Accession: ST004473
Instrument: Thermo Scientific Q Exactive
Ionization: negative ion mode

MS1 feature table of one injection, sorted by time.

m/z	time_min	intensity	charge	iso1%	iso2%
509.348	2.25	3.1e5	-	-	-
427.161	2.25	3.0e5	-	-	-
481.426	2.25	3.0e5	-	-	-
368.317	2.26	1.6e6	1	32	-
335.296	2.26	1.4e6	-	-	-
392.317	2.26	8.4e5	-	-	-
363.210	2.26	8.0e5	-	-	-
635.505	2.26	6.9e5	-	-	-
493.390	2.26	6.9e5	-	-	-
465.359	2.26	6.9e5	-	-	-
523.400	2.26	4.7e5	-	-	-
337.275	2.26	4.4e5	-	-	-
565.448	2.26	3.3e5	-	-	-
371.316	2.26	3.2e5	-	-	-
633.489	2.26	1.3e6	1	50	-
613.520	2.26	1.3e6	-	-	-
303.434	2.26	1.3e6	1	24	-
223.098	2.26	8.3e5	-	-	-
407.317	2.26	7.7e5	-	-	-
455.375	2.26	6.2e5	-	-	-
469.343	2.26	5.3e5	-	-	-
347.134	2.26	5.2e5	-	-	-
354.301	2.26	5.0e5	-	-	-
551.431	2.26	4.9e5	-	-	-
285.134	2.26	4.1e5	-	-	-
115.921	2.26	3.4e5	-	-	-
423.349	2.27	1.2e6	-	-	-
399.221	2.27	1.1e6	-	-	-
304.406	2.27	7.5e5	-	-	-
785.497	2.27	5.7e5	-	-	-
342.247	2.27	5.7e5	-	-	-
323.295	2.27	5.4e5	-	-	-
171.012	2.27	5.0e5	-	-	-
387.166	2.27	4.5e5	-	-	-
187.061	2.27	4.5e5	-	-	-
469.281	2.27	4.3e5	-	-	-
353.161	2.27	3.9e5	-	-	-
429.177	2.27	3.1e5	-	-	-
322.184	2.27	1.2e6	-	-	-
281.103	2.27	9.3e5	-	-	-
367.322	2.27	7.9e5	-	-	-
481.390	2.27	6.0e5	-	-	-
626.271	2.27	5.6e5	-	-	-
483.405	2.27	4.5e5	-	-	-
612.508	2.28	1.7e6	-	-	-
345.282	2.28	1.4e6	-	-	-
609.489	2.28	1.3e6	1	50	-
296.268	2.28	8.1e5	-	-	-
413.291	2.28	7.9e5	-	-	-
225.113	2.28	7.9e5	-	-	-
592.539	2.28	5.6e5	-	-	-
73.250	2.28	5.3e5	-	-	-
511.400	2.28	5.0e5	-	-	-
255.993	2.28	4.7e5	-	-	-
353.233	2.28	4.6e5	-	-	-
495.406	2.28	4.6e5	-	-	-
303.030	2.28	1.3e6	-	-	-
453.359	2.28	8.0e5	-	-	-
469.390	2.28	7.9e5	-	-	-
315.233	2.28	7.9e5	-	-	-
282.899	2.28	7.9e5	-	-	-
421.227	2.28	6.9e5	-	-	-
385.236	2.28	5.5e5	-	-	-
581.551	2.28	5.2e5	-	-	-
497.313	2.28	5.1e5	-	-	-
289.092	2.28	4.6e5	-	-	-
217.018	2.28	4.1e5	-	-	-
298.138	2.28	2.5e5	-	-	-
261.076	2.28	2.1e5	-	-	-
194.906	2.29	1.1e6	-	-	-
377.236	2.29	9.5e5	-	-	-
379.286	2.29	6.8e5	-	-	-
615.536	2.29	6.6e5	-	-	-
287.106	2.29	5.7e5	-	-	-
193.124	2.29	4.2e5	-	-	-
363.252	2.29	2.4e5	-	-	-
319.242	2.29	1.2e6	-	-	-
446.327	2.29	1.2e6	-	-	-
327.042	2.29	1.1e6	-	-	-
614.524	2.29	9.8e5	-	-	-
255.079	2.29	9.6e5	-	-	-
591.535	2.29	9.6e5	-	-	-
468.377	2.29	8.6e5	-	-	-
515.305	2.29	8.3e5	-	-	-
366.271	2.29	7.6e5	-	-	-
656.425	2.29	7.4e5	-	-	-
150.056	2.29	6.8e5	-	-	-
439.379	2.29	6.6e5	-	-	-
320.169	2.29	5.0e5	-	-	-
443.192	2.29	4.9e5	-	-	-
261.631	2.29	4.1e5	-	-	-
589.519	2.30	1.7e6	1	38	-
253.108	2.30	1.3e6	-	-	-
124.991	2.30	1.2e6	-	-	-
593.552	2.30	9.9e5	1	54	-
168.066	2.30	8.9e5	-	-	-
337.275	2.30	7.9e5	-	-	-
273.062	2.30	7.7e5	-	-	-
208.976	2.30	7.6e5	-	-	-
230.013	2.30	7.4e5	-	-	-
293.248	2.30	7.3e5	-	-	-
112.972	2.30	6.5e5	-	-	-
325.094	2.30	6.5e5	-	-	-
267.125	2.30	5.9e5	-	-	-
286.604	2.31	1.6e6	-	-	-
368.288	2.31	1.2e6	-	-	-
257.067	2.31	1.2e6	-	-	-
560.476	2.31	1.2e6	-	-	-
96.960	2.31	9.7e5	-	-	-
497.348	2.31	9.1e5	-	-	-
255.631	2.31	7.3e5	-	-	-
203.002	2.31	6.9e5	-	-	-
375.312	2.31	6.7e5	-	-	-
287.078	2.31	6.5e5	-	-	-
383.135	2.31	5.7e5	-	-	-
525.416	2.31	4.5e5	-	-	-
99.009	2.31	3.3e5	-	-	-
70.943	2.31	2.6e5	-	-	-
282.154	2.31	1.1e6	-	-	-
423.311	2.31	1.0e6	-	-	-
283.631	2.31	8.8e5	-	-	-
553.520	2.31	8.6e5	-	-	-
348.203	2.31	7.9e5	-	-	-
185.082	2.31	6.4e5	-	-	-
467.301	2.31	5.7e5	-	-	-
480.279	2.31	5.3e5	-	-	-
365.269	2.32	1.5e6	-	-	-
655.422	2.32	1.5e6	-	-	-
375.221	2.32	1.2e6	-	-	-
451.343	2.32	1.2e6	-	-	-
231.051	2.32	1.1e6	-	-	-
467.338	2.32	1.1e6	-	-	-
357.119	2.32	8.1e5	-	-	-
453.322	2.32	7.2e5	-	-	-
397.151	2.32	5.9e5	-	-	-
252.967	2.32	4.2e5	-	-	-
135.971	2.32	3.3e5	-	-	-
413.328	2.32	1.1e6	-	-	-
275.046	2.32	1.1e6	-	-	-
439.343	2.32	1.1e6	-	-	-
284.084	2.32	8.9e5	-	-	-
355.322	2.32	8.3e5	-	-	-
301.239	2.32	7.5e5	-	-	-
513.480	2.32	7.1e5	-	-	-
525.489	2.32	7.0e5	-	-	-
481.317	2.32	6.2e5	-	-	-
243.051	2.32	6.2e5	-	-	-
396.320	2.32	5.7e5	-	-	-
410.300	2.32	5.6e5	-	-	-
409.260	2.32	5.0e5	-	-	-
300.190	2.32	5.0e5	-	-	-
389.159	2.32	4.7e5	-	-	-
427.343	2.33	1.4e6	-	-	-
303.063	2.33	1.3e6	-	-	-
278.222	2.33	1.2e6	-	-	-
331.103	2.33	6.7e5	-	-	-
369.119	2.33	6.5e5	-	-	-
235.171	2.33	5.4e5	-	-	-
326.277	2.33	4.3e5	-	-	-
569.279	2.33	2.7e5	-	-	-
351.221	2.33	1.8e6	-	-	-
281.097	2.33	1.7e6	3	35	-
337.239	2.33	1.2e6	-	-	-
339.109	2.33	7.5e5	-	-	-
384.312	2.33	7.0e5	-	-	-
199.025	2.33	6.7e5	-	-	-
249.150	2.33	6.3e5	-	-	-
323.113	2.33	6.3e5	-	-	-
413.146	2.33	2.4e5	-	-	-
388.156	2.34	1.7e6	-	-	-
453.286	2.34	8.9e5	-	-	-
469.353	2.34	8.1e5	-	-	-
293.139	2.34	7.8e5	-	-	-
277.182	2.34	6.1e5	-	-	-
920.566	2.34	6.0e5	-	-	-
407.281	2.34	5.2e5	-	-	-
325.275	2.34	1.7e6	-	-	-
453.395	2.34	1.0e6	-	-	-
299.222	2.34	8.1e5	-	-	-
481.353	2.34	7.3e5	-	-	-
242.076	2.34	5.7e5	-	-	-
465.322	2.34	4.6e5	-	-	-
239.201	2.34	4.3e5	-	-	-
121.031	2.34	3.5e5	-	-	-
495.333	2.35	7.3e5	-	-	-
280.138	2.35	5.5e5	-	-	-
251.202	2.35	4.3e5	-	-	-
309.170	2.35	1.4e6	-	-	-
317.160	2.35	1.2e6	-	-	-
341.306	2.35	1.0e6	-	-	-
919.563	2.35	8.8e5	-	-	-
166.051	2.35	7.0e5	-	-	-
187.098	2.35	5.9e5	-	-	-
553.484	2.35	4.6e5	-	-	-
309.134	2.35	4.1e5	-	-	-
371.281	2.36	1.6e6	-	-	-
425.291	2.36	1.4e6	-	-	-
279.386	2.36	1.3e6	-	-	-
397.332	2.36	1.2e6	-	-	-
411.312	2.36	1.0e6	-	-	-
